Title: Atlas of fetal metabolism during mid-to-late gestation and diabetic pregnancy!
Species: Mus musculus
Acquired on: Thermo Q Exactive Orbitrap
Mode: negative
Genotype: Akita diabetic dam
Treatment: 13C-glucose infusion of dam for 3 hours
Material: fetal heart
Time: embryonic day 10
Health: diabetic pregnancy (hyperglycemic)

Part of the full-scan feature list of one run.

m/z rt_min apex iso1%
236.022 10.21 4.7e4 -
306.065 10.21 4.1e4 -
905.070 10.21 3.5e4 -
99.988 10.21 3.1e4 -
927.050 10.21 3.1e4 -
198.991 10.21 2.9e4 -
667.061 10.21 2.7e4 -
851.057 10.21 2.3e4 -
753.081 10.21 2.2e4 -
253.981 10.21 2.2e4 -
208.945 10.27 3.0e5 -
156.003 10.27 2.6e5 -
210.971 10.27 1.6e5 -
112.014 10.27 1.1e5 -
182.954 10.27 8.7e4 -
228.920 10.27 8.0e4 -
254.980 10.27 7.0e4 -
181.024 10.27 5.9e4 -
198.014 10.27 5.4e4 -
154.024 10.27 4.8e4 -
209.974 10.27 4.8e4 -
426.881 10.27 4.8e4 -
328.904 10.27 4.3e4 -
230.004 10.27 2.7e4 -
110.023 10.27 2.7e4 -
230.927 10.27 2.5e4 -
322.887 10.27 1.5e4 -
221.181 10.27 1.3e4 -
200.964 10.32 4.1e5 -
110.968 10.32 1.9e5 -
306.922 10.32 1.7e5 -
201.134 10.32 1.3e5 -
300.074 10.32 9.2e4 -
588.072 10.32 8.5e4 -
220.938 10.32 8.2e4 -
288.948 10.32 7.1e4 -
270.938 10.32 3.5e4 -
275.087 10.32 3.3e4 -
281.050 10.32 3.2e4 -
178.982 10.32 3.2e4 -
434.851 10.32 2.7e4 -
554.120 10.32 2.7e4 -
180.980 10.32 2.6e4 -
128.966 10.32 2.3e4 -
144.944 10.32 2.2e4 -
150.969 10.32 2.0e4 -
208.936 10.37 2.4e5 -
88.983 10.37 1.2e5 -
88.989 10.37 1.1e5 -
88.984 10.37 1.0e5 -
88.995 10.37 8.8e4 -
298.952 10.37 8.4e4 -
610.110 10.37 7.2e4 -
88.964 10.37 7.1e4 -
88.982 10.37 6.0e4 -
88.998 10.37 4.3e4 -
304.551 10.37 3.9e4 -
243.894 10.37 3.8e4 -
99.007 10.37 3.8e4 -
170.992 10.37 3.3e4 -
224.910 10.37 3.0e4 -
184.932 10.37 2.7e4 -
150.987 10.37 2.6e4 -
88.982 10.37 2.2e4 -
185.153 10.37 1.9e4 -
304.981 10.37 1.6e4 -
152.070 10.37 1.3e4 -
193.106 10.37 1.3e4 -
236.937 10.43 4.5e5 -
88.977 10.43 1.2e5 -
182.935 10.43 9.1e4 -
261.071 10.43 5.5e4 -
89.008 10.43 4.2e4 -
258.919 10.43 3.8e4 -
186.954 10.43 3.5e4 -
412.861 10.43 3.4e4 -
139.968 10.43 2.2e4 -
155.106 10.43 1.7e4 -
166.064 10.43 1.7e4 -
142.086 10.43 1.6e4 -
155.070 10.43 1.3e4 -
264.941 10.48 1.9e5 15
194.895 10.48 1.8e5 -
166.973 10.48 1.4e5 12
267.951 10.48 8.7e4 -
79.955 10.48 7.9e4 -
169.984 10.48 7.0e4 -
201.039 10.48 6.4e4 -
298.026 10.48 4.2e4 -
238.933 10.48 3.4e4 -
176.925 10.48 3.1e4 -
395.086 10.48 2.5e4 -
134.914 10.48 2.2e4 -
206.008 10.48 1.6e4 -
157.060 10.48 1.6e4 -
276.987 10.48 1.5e4 -
195.925 10.54 4.3e5 -
336.857 10.54 3.4e5 -
176.915 10.54 1.8e5 -
406.013 10.54 1.7e5 -
218.904 10.54 1.6e5 -
97.958 10.54 1.5e5 -
232.882 10.54 1.2e5 -
292.894 10.54 1.1e5 -
316.871 10.54 1.0e5 -
412.851 10.54 9.5e4 -
434.823 10.54 9.0e4 -
96.983 10.54 8.8e4 -
330.840 10.54 8.5e4 -
503.979 10.54 8.3e4 -
434.834 10.54 7.3e4 -
330.849 10.54 7.0e4 -
456.804 10.54 6.2e4 -
412.840 10.54 6.0e4 -
96.945 10.54 6.0e4 -
96.972 10.54 5.8e4 -
338.853 10.54 4.9e4 -
198.003 10.54 4.8e4 -
254.893 10.54 4.6e4 -
96.963 10.54 4.4e4 -
428.815 10.54 4.3e4 -
198.926 10.54 4.2e4 -
247.056 10.54 4.2e4 -
352.831 10.54 4.0e4 -
554.782 10.54 3.7e4 -
203.054 10.54 3.5e4 -
218.912 10.54 3.3e4 -
152.916 10.54 3.1e4 -
525.961 10.54 2.9e4 -
184.952 10.54 2.8e4 -
217.907 10.54 2.6e4 -
623.935 10.54 2.5e4 -
246.061 10.54 2.4e4 -
414.837 10.54 2.4e4 -
526.792 10.54 2.3e4 -
197.921 10.54 2.1e4 -
233.065 10.54 2.0e4 -
136.938 10.54 1.9e4 -
178.911 10.54 1.7e4 -
129.999 10.54 1.5e4 -
143.011 10.54 1.4e4 -
96.948 10.59 1.8e5 -
314.885 10.59 1.6e5 -
194.852 10.59 1.1e5 -
96.933 10.59 1.1e5 -
194.958 10.59 1.0e5 -
182.896 10.59 4.9e4 -
171.909 10.59 4.0e4 -
238.890 10.59 3.9e4 -
427.994 10.59 3.7e4 -
194.949 10.59 2.9e4 -
232.873 10.59 2.8e4 -
532.810 10.59 2.8e4 -
316.880 10.59 2.6e4 -
334.868 10.59 2.5e4 -
136.951 10.59 2.5e4 -
220.145 10.59 2.4e4 -
292.903 10.59 2.3e4 -
254.990 10.59 2.3e4 -
374.851 10.59 2.2e4 -
204.997 10.59 1.9e4 -
259.838 10.59 1.7e4 -
330.998 10.59 1.6e4 -
310.042 10.59 1.6e4 -
163.075 10.59 1.4e4 -
180.941 10.59 1.3e4 -
352.869 10.59 1.3e4 -
118.940 10.65 2.7e5 -
308.046 10.65 1.8e5 -
254.902 10.65 1.1e5 -
336.866 10.65 1.0e5 -
166.997 10.65 8.1e4 -
158.008 10.65 6.9e4 -
86.023 10.65 4.6e4 -
197.008 10.65 3.9e4 -
196.884 10.65 3.2e4 -
231.049 10.65 2.2e4 -
120.936 10.65 1.3e4 -
184.892 10.65 1.3e4 -
112.002 10.65 1.3e4 -
216.917 10.70 3.4e5 -
314.894 10.70 2.1e5 -
174.936 10.70 1.6e5 -
238.900 10.70 7.5e4 -
272.913 10.70 6.5e4 -
158.933 10.70 5.4e4 -
224.019 10.70 4.4e4 -
292.913 10.70 3.9e4 -
254.865 10.70 2.4e4 -
306.996 10.70 2.3e4 -
352.841 10.70 2.0e4 -
196.939 10.70 2.0e4 -
234.003 10.70 2.0e4 -
183.987 10.70 1.7e4 -
127.038 10.70 1.4e4 -
131.033 10.76 1.4e5 -
482.959 10.76 8.3e4 20
336.876 10.76 7.5e4 -
412.870 10.76 5.3e4 -
354.059 10.76 5.1e4 -
